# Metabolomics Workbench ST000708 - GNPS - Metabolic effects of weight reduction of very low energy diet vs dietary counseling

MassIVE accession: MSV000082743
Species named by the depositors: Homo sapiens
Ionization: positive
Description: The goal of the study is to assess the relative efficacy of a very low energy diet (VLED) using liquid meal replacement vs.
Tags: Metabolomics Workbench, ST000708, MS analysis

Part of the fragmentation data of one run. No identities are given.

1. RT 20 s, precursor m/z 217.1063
m/z (Th): 74.9280 83.0434 89.0591 98.9734 101.0592 111.0387 115.9521 116.0673 127.0713 129.0601 134.9834 139.0275 155.0627 157.0114 157.0383 173.0704 176.0101 182.0815 189.0430 199.0843 199.1004 200.1172
Height: 459 52 162 613 274 317 509 123 65 260 133 68 303 503 251 999 190 290 79 81 243 122

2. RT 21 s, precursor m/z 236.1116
m/z (Th): 74.9322 98.9777 112.8989 113.0604 115.9579 134.0202 134.9900 136.9379 137.9428 149.0227 159.0650 173.0844 176.0190 179.1070 180.1013 180.1128 194.1066 194.1272 201.1124 219.1161 219.1339 236.1143
Height: 73 84 76 76 125 56 60 174 80 110 999 85 86 74 91 61 54 50 73 91 67 720

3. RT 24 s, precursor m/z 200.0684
m/z (Th): 54.9844 98.9713 102.0886 140.9902 158.0689 159.0322 183.0866
Height: 104 438 47 999 59 30 32

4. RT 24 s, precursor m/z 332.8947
m/z (Th): 136.9401 234.9171 332.8943
Height: 999 705 308

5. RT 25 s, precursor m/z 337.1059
m/z (Th): 94.9299 136.9402 138.9380 140.9352 176.8763 178.8683 236.9147 238.9134 255.0676 292.8796 337.1058
Height: 28 108 350 129 13 8 216 248 9 22 999

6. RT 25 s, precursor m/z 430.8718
m/z (Th): 136.9397 234.9163 332.8937 430.8673
Height: 771 999 882 214

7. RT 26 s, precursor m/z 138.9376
m/z (Th): 94.9334 95.0712 105.1286 138.9391
Height: 222 48 33 999

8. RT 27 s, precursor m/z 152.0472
m/z (Th): 65.0434 92.0473 135.1016 137.0820 152.0461
Height: 117 35 126 412 999

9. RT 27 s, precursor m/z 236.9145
m/z (Th): 136.9412 138.9366 176.8739 236.9160
Height: 292 999 178 385

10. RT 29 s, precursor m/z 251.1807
m/z (Th): 57.0352 65.0408 69.0802 86.0969 93.0333 113.9532 121.0312 126.0550 133.0656 149.0228 164.1116 168.9491 175.1358 177.0610 192.0671 205.0883 233.1600 251.1805
Height: 45 48 25 110 76 42 131 67 171 999 25 129 79 105 137 43 91 615

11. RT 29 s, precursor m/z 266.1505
m/z (Th): 100.0773 119.0480 133.0639 133.1157 135.0868 136.0828 137.0625 164.9951 196.0910 224.1189 231.1105 249.1162 249.1302 249.1517
Height: 181 66 313 209 210 70 212 232 84 361 92 999 381 713

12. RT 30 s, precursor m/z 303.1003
m/z (Th): 88.1119 94.9263 112.8995 136.9362 138.9382 220.9387 261.1444 285.2167 303.1023
Height: 58 159 43 96 313 410 99 138 999

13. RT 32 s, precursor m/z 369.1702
m/z (Th): 79.0583 105.0704 112.8998 369.1725
Height: 15 470 35 999

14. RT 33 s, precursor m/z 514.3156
m/z (Th): 55.0569 83.0876 100.1133 119.0859 135.0797 281.1386 415.2104 454.1639 512.6901 514.3169
Height: 5 16 140 63 16 11 133 8 5 999

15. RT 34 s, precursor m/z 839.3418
m/z (Th): 425.1354 453.1668 839.3394
Height: 278 999 161

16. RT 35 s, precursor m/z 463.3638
m/z (Th): 88.1126 119.0882 120.0888 342.0220 343.0384 376.2561 380.2021 387.1884 414.2064 417.2216 418.2094 418.2339 430.0824 431.2243 446.1233 463.3653
Height: 210 12 17 11 7 13 6 8 9 6 18 17 10 8 31 999

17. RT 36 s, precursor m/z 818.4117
m/z (Th): 119.0852 135.0795 267.1232 281.1388 387.1786 404.2054 415.2112 432.2377 818.4075
Height: 125 31 22 61 277 113 999 399 243

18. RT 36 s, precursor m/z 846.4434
m/z (Th): 119.0855 135.0804 281.1380 295.1177 397.2010 415.2108 432.2377 846.4407
Height: 113 37 72 21 23 999 442 227

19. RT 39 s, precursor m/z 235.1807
m/z (Th): 58.0678 86.0974 235.1801
Height: 198 999 681

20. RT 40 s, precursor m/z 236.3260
m/z (Th): 58.0675 59.0708 86.0975 87.1006
Height: 85 28 999 677

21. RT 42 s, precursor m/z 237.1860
m/z (Th): 58.0673 59.0705 86.0975 87.1007 88.1038 98.9749 159.0524 237.1864
Height: 28 7 295 274 61 12 6 999

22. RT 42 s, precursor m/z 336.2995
m/z (Th): 86.0970 102.1279 235.1803 336.3016
Height: 131 203 999 40

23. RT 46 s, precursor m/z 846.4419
m/z (Th): 119.0855 135.0801 281.1383 415.2115 432.2386 846.4389
Height: 114 31 68 999 269 183

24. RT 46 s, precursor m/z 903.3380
m/z (Th): 319.0913 355.0528 453.1583 453.1885 488.2787 489.1346 507.1250 603.2245 867.3657 903.3349
Height: 13 30 232 13 13 598 14 12 491 999

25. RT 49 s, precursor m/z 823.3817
m/z (Th): 409.1703 437.1935 453.1575 453.1732 454.1722 455.1703 823.3746
Height: 415 999 26 47 28 138 693

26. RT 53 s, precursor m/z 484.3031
m/z (Th): 83.0862 88.1133 100.1123 120.0924 133.0672 185.1577 251.1307 424.1416 467.3477 467.3772 484.3055
Height: 9 289 114 9 37 11 75 8 22 13 999

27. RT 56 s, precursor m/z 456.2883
m/z (Th): 59.0636 60.0671 88.1139 156.1357 229.9639 396.1855 396.2037 439.2183 439.2523 439.2907
Height: 268 35 999 197 34 90 134 94 141 47

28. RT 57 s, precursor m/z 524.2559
m/z (Th): 175.0154 331.1302 339.0354 377.0933 387.1913 395.1010 433.1519 451.1602 507.2227 524.2532
Height: 21 106 24 54 64 269 77 999 52 111

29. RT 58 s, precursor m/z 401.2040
m/z (Th): 59.0624 59.0701 59.0800 88.1131 119.0818 120.0882 214.9494 233.1138 280.9230 289.0845 296.9606 340.9561 341.0981 345.1203 401.2015
Height: 654 311 148 393 126 42 283 118 259 131 831 356 428 501 999

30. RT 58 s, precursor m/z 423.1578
m/z (Th): 85.0305 109.1003 175.0155 176.0108 214.9929 259.0188 294.0455 302.9407 349.0905 350.1013 362.9950 364.2573 406.1636 423.1595
Height: 26 11 7 14 15 12 13 60 24 50 19 10 105 999

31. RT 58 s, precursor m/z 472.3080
m/z (Th): 88.1135 303.1473 352.1752 437.2455
Height: 999 72 155 430

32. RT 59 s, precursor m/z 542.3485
m/z (Th): 100.1114 184.0684 184.0852 309.1681 413.0541 469.1147 482.2114 507.3347 524.8781 525.1507 525.1827 525.2501 525.3851 542.3467
Height: 73 142 82 64 358 983 186 205 83 83 999 83 209 977

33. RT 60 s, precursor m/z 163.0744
m/z (Th): 50.0237 60.0503 77.0396 89.0611 102.0938 102.9685 103.0955 105.0342 115.0521 163.0746
Height: 124 61 416 33 18 53 80 855 113 999

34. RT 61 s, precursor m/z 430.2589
m/z (Th): 88.1131 102.1324 119.0841 133.0634 251.1296 251.1456 263.1374 279.1263 307.9470 309.9441 333.2930 370.1315 395.1889 413.1971 430.2600
Height: 959 140 83 352 189 58 63 138 46 23 48 50 121 216 999

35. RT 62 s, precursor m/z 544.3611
m/z (Th): 88.1123 135.0829 167.9888 227.0891 438.1992 457.3244 484.1278 526.8912 544.3624
Height: 231 9 15 23 31 16 72 9 999

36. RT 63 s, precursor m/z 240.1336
m/z (Th): 85.0396 115.0148 121.0428 127.0846 156.0513 164.0727 180.9816 198.0897 240.1333
Height: 466 48 37 651 42 71 45 164 999

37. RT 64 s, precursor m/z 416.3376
m/z (Th): 85.0294 88.1099 117.0693 119.0847 120.0885 129.0557 133.0623 134.0667 135.0798 136.0869 175.0630 235.1477 264.1331 265.1325 279.1263 281.1550 296.1160 343.1274 399.1873 399.2108 399.2391 416.3360
Height: 71 26 13 383 149 12 39 9 40 22 11 25 27 40 27 14 14 91 69 100 46 999

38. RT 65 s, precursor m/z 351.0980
m/z (Th): 259.0678 277.0861 351.0978
Height: 104 321 999

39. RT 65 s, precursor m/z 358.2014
m/z (Th): 91.0588 98.9805 165.0733 228.1007 229.0464 247.0598 256.9644 256.9928 297.9849 309.2564 313.1487 341.0943
Height: 64 88 33 64 51 40 393 41 22 59 45 999

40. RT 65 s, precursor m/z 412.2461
m/z (Th): 83.0870 100.1133 199.0941 371.1550 395.2741 412.2467
Height: 129 806 107 109 75 999

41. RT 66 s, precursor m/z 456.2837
m/z (Th): 59.0619 88.1141 98.0936 156.1404 156.1596 263.1307 397.2052 456.2821
Height: 51 75 25 100 37 14 76 999

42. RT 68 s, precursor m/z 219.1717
m/z (Th): 54.9883 71.9520 93.0695 96.9951 98.9754 105.0740 121.0991 149.0960 158.9972 159.0324 189.1261 203.1422 219.1731
Height: 40 25 21 31 999 26 33 63 178 305 126 36 609

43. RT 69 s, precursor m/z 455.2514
m/z (Th): 59.0636 88.1126 119.0842 214.9525 332.8693 332.9169 334.8654 334.9222 372.9445 394.9861 455.2556
Height: 382 25 23 8 10 19 10 10 51 11 999

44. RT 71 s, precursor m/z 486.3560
m/z (Th): 59.0617 88.1103 100.1148 399.2472 427.2055 469.3612 486.3516
Height: 28 423 111 111 229 300 999

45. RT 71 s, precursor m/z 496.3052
m/z (Th): 55.0552 83.0872 100.1120 102.1260 119.0905 135.0796 184.0728 263.1337 397.1993 496.3102
Height: 13 141 485 40 12 33 23 73 270 999

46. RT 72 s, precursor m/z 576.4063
m/z (Th): 133.0882 277.2124 279.1653 447.2703 453.8072 455.1872 479.2055 516.2251 516.2557 540.2390 559.3832 559.4113 576.4091
Height: 7 115 10 103 13 282 187 319 14 57 250 24 999

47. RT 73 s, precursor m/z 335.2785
m/z (Th): 98.9783 124.0599 149.0235 177.1176 214.9534 216.9539 274.9199
Height: 171 288 999 115 253 127 143

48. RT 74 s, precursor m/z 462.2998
m/z (Th): 73.0470 147.0655 207.0309 250.1158 341.0103 341.0192 401.8682 403.2168 403.2336 429.0699 429.0894 429.1040 445.1103 445.1396 445.2334
Height: 64 45 161 236 501 678 224 411 732 386 154 579 999 393 471

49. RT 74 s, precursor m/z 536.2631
m/z (Th): 105.0686 221.0907 281.0512 313.0576 337.0562 393.0850 394.1361 399.1904 415.0270 435.1519 449.1418 476.1426 503.1046 519.1466 519.2086 519.2354 536.2653
Height: 259 44 343 105 82 192 30 297 91 124 283 130 267 237 152 999 482

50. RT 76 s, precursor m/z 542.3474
m/z (Th): 88.1092 89.0730 100.1131 100.1263 133.0661 133.0817 133.0889 146.9811 177.1185 231.0999 249.1125 291.1660 309.1655 337.2732 337.2959 371.2233 425.2258 483.2467 523.4910 525.1789 525.3689 525.4028
Height: 44 104 234 47 209 182 91 115 42 354 223 54 152 87 58 804 130 761 108 999 108 72

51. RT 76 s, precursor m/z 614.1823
m/z (Th): 227.2002 413.8037 496.1454 555.1353 555.1613 555.1881 597.4078 597.4377 614.1791
Height: 113 6 7 19 69 50 18 8 999

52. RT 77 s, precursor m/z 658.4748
m/z (Th): 89.0590 133.0831 227.1963 227.2293 359.2716 538.1499 617.1708 641.4659 658.4677
Height: 50 23 515 20 50 15 49 83 999

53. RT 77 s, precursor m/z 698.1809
m/z (Th): 521.1382 594.1640 636.1542 638.1578 656.1655 698.1802
Height: 132 182 22 999 64 499

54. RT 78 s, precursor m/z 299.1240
m/z (Th): 69.0882 80.9478 96.9541 97.0632 97.1251 130.9388 133.1004 157.1191 187.0029 216.9469 243.0666 245.2240 263.2417 281.2514
Height: 71 77 224 84 56 734 66 178 999 167 886 44 230 333

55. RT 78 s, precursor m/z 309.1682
m/z (Th): 89.0589 133.0643 141.0990 159.0801 159.1139 201.0885 231.1000 231.1280 248.8911 249.1076 267.1571 292.2583
Height: 133 999 126 333 89 200 570 54 167 139 58 723

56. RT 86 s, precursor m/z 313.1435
m/z (Th): 59.0615 65.0402 91.0558 121.0311 149.0220 149.8281 205.0864 268.2672 296.1983 313.1422
Height: 41 81 666 103 999 33 393 33 69 236

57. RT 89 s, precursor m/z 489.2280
m/z (Th): 105.0707 119.0834 129.0541 369.1675 489.2298
Height: 359 22 93 431 999

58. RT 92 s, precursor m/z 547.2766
m/z (Th): 59.0634 119.0879 184.0750 291.2288 383.1403 385.1612 401.1572 403.2206 404.2359 425.1481 425.1705 425.1797 427.1212 427.1511 427.1715 443.1083 487.2006 503.1306 530.3758 530.3859 530.4083 547.2803
Height: 118 142 22 27 502 65 32 32 56 173 52 41 112 27 96 42 174 18 122 73 37 999

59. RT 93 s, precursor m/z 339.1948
m/z (Th): 98.9747 105.0682 133.0642 158.9960 159.0323 174.9370 189.1267 216.9896 219.0155 219.0525 227.0928 256.9649 339.1962
Height: 51 24 526 77 20 26 999 50 28 49 24 183 115

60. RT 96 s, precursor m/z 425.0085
m/z (Th): 85.0264 154.9300 172.9691 369.0634 408.3181
Height: 456 154 325 712 999

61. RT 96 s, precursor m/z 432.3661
m/z (Th): 91.0330 91.0512 102.1307 119.0856 129.0523 135.0759 140.9848 147.0662 147.0884 225.0367 281.1322 289.2640 331.2743 373.2877 415.2100 415.2427 432.3618
Height: 32 21 33 576 25 270 39 53 27 33 28 75 60 278 999 34 390

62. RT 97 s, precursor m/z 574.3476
m/z (Th): 119.0850 135.0842 184.0726 247.2090 286.0957 289.1460 423.2412 514.1536 530.8392 557.2725 557.2943 574.3496
Height: 29 11 349 7 12 23 14 10 10 23 103 999

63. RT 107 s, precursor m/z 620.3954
m/z (Th): 88.1142 397.2235 561.1570 603.4078 620.3960
Height: 126 9 5 11 999
